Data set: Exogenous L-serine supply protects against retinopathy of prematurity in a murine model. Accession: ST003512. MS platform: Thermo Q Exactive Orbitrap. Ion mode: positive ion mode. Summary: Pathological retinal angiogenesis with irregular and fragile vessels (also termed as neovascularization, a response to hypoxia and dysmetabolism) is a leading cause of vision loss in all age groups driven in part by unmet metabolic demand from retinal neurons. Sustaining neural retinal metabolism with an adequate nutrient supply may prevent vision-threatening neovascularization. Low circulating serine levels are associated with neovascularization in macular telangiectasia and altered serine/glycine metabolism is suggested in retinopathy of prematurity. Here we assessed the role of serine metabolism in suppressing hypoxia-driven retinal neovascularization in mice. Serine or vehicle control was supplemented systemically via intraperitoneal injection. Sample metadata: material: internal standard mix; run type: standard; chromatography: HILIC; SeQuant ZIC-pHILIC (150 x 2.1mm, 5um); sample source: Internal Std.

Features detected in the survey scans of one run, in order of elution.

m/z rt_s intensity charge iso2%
372.1493 662 9.7e3 - -
195.0870 662 8.9e3 - -
257.9543 662 8.2e3 - -
224.0441 662 7.7e3 - -
100.0508 662 7.2e3 - -
156.1015 662 6.7e3 - -
202.9209 663 7.4e3 - -
257.1851 664 1.5e4 - -
164.9950 664 8.4e3 - -
252.9963 664 6.5e3 - -
263.0729 664 6.4e3 - -
278.0918 664 6.2e3 - -
162.9285 666 1.1e4 - -
241.0307 666 9.0e3 - -
264.9539 666 6.6e3 - -
159.0468 666 6.3e3 - -
299.1958 666 6.2e3 - -
151.0611 666 6.1e3 - -
145.0141 667 3.1e4 - -
83.0608 667 2.8e4 - -
275.9271 667 8.7e3 - -
259.1222 667 7.0e3 - -
285.1467 667 6.4e3 - -
320.2422 667 6.2e3 - -
122.0602 669 1.3e4 - -
433.3300 669 6.6e3 - -
144.9506 670 3.3e4 - -
145.1332 670 8.5e3 - -
172.1690 670 6.2e3 - -
282.0509 670 6.1e3 - -
220.0194 671 2.8e4 - -
233.0470 671 2.4e4 - -
146.9483 671 1.5e4 - -
192.0237 671 9.8e3 - -
274.9892 671 7.7e3 - -
235.9932 671 7.5e3 - -
74.0856 671 7.4e3 - -
142.0497 671 6.3e3 - -
176.0557 673 4.2e4 - -
102.0553 673 2.3e4 - -
